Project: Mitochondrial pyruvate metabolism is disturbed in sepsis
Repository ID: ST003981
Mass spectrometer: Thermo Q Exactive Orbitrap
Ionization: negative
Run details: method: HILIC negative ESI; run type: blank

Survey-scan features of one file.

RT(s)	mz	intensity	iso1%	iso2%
1619	167.071	3.3e5	-	-
1620	735.526	2.7e6	45	-
1620	467.185	1.4e6	27	-
1620	757.508	9.3e5	40	-
1620	666.469	5.9e5	-	-
1620	345.193	4.9e5	-	-
1620	531.266	4.7e5	-	-
1620	717.516	4.6e5	-	-
1620	463.247	4.7e5	-	-
1621	128.108	2.1e6	-	-
1621	403.236	5.4e5	-	-
1621	280.178	5.1e5	-	-
1621	123.009	4.1e5	-	-
1621	263.164	3.8e5	-	-
1621	529.313	3.8e5	-	-
1621	435.247	3.7e5	-	-
1622	677.485	1.1e6	-	-
1622	367.243	6.5e5	-	-
1622	401.337	4.1e5	-	-
1622	371.290	3.7e5	-	-
1623	309.217	4.1e6	20	-
1623	367.274	5.5e5	-	-
1623	370.241	3.8e5	-	-
1623	278.175	3.7e6	18	-
1623	245.186	2.6e6	-	-
1623	367.268	7.2e5	-	-
1624	469.364	3.4e5	-	-
1625	395.290	2.4e6	-	-
1625	707.568	7.6e5	44	-
1625	394.259	7.4e5	-	-
1625	400.288	5.2e5	-	-
1625	663.469	4.2e5	-	-
1625	481.328	3.6e5	-	-
1625	112.002	3.3e5	-	-
1626	220.134	8.6e5	-	-
1626	285.217	6.7e5	-	-
1626	648.459	4.3e5	-	-
1626	453.296	3.2e5	-	-
1626	481.347	4.3e5	-	-
1626	246.190	4.1e5	-	-
1627	399.285	1.9e6	-	-
1627	350.251	1.3e6	-	-
1627	169.123	8.9e5	-	-
1627	212.202	5.7e5	-	-
1627	662.474	4.6e5	-	-
1627	407.254	3.8e5	-	-
1627	427.353	3.6e5	-	-
1627	339.300	7.9e6	20	-
1627	401.328	5.5e5	-	-
1627	405.275	5.1e5	-	-
1627	296.222	4.0e5	-	-
1627	152.035	3.9e5	-	-
1627	142.095	3.5e5	-	-
1628	295.201	3.4e6	-	-
1628	375.277	1.9e6	23	30
1628	169.087	1.0e6	-	-
1628	415.316	6.3e5	-	-
1628	396.293	6.1e5	-	-
1628	305.207	4.7e5	-	-
1628	169.051	4.7e5	-	-
1628	253.092	4.3e5	-	-
1628	349.248	6.2e6	-	-
1628	293.222	8.4e5	-	-
1628	366.300	6.2e5	-	-
1628	326.314	4.4e5	-	-
1628	344.261	3.9e5	-	-
1628	385.225	3.8e5	-	-
1628	409.342	3.7e5	-	-
1629	168.103	8.4e5	-	-
1629	395.327	4.2e5	-	-
1629	429.296	3.3e5	-	-
1630	354.226	1.5e7	-	-
1630	237.136	2.8e6	15	-
1630	252.196	1.5e6	-	-
1630	480.344	1.4e6	-	-
1630	666.615	9.7e5	54	-
1630	386.253	8.0e5	-	-
1630	281.186	4.2e5	-	-
1630	338.196	3.7e5	-	-
1630	408.308	2.8e6	22	-
1630	422.293	1.0e6	-	-
1630	339.263	9.6e5	-	-
1630	653.620	7.8e5	-	-
1630	296.205	5.7e5	-	-
1630	386.326	3.7e5	-	-
1631	607.506	5.7e5	-	-
1631	327.191	8.2e5	-	-
1631	277.191	3.3e5	-	-
1632	334.237	5.0e6	19	-
1632	251.152	4.2e6	-	-
1632	621.521	6.6e5	-	-
1632	354.347	5.0e5	-	-
1632	341.170	3.7e5	-	-
1632	355.230	2.9e6	-	-
1632	414.369	1.4e6	23	-
1632	316.211	8.9e5	-	-
1632	436.309	6.7e5	-	-
1632	323.185	4.6e5	-	-
1632	335.233	3.7e5	-	-
1632	258.170	3.5e5	-	-
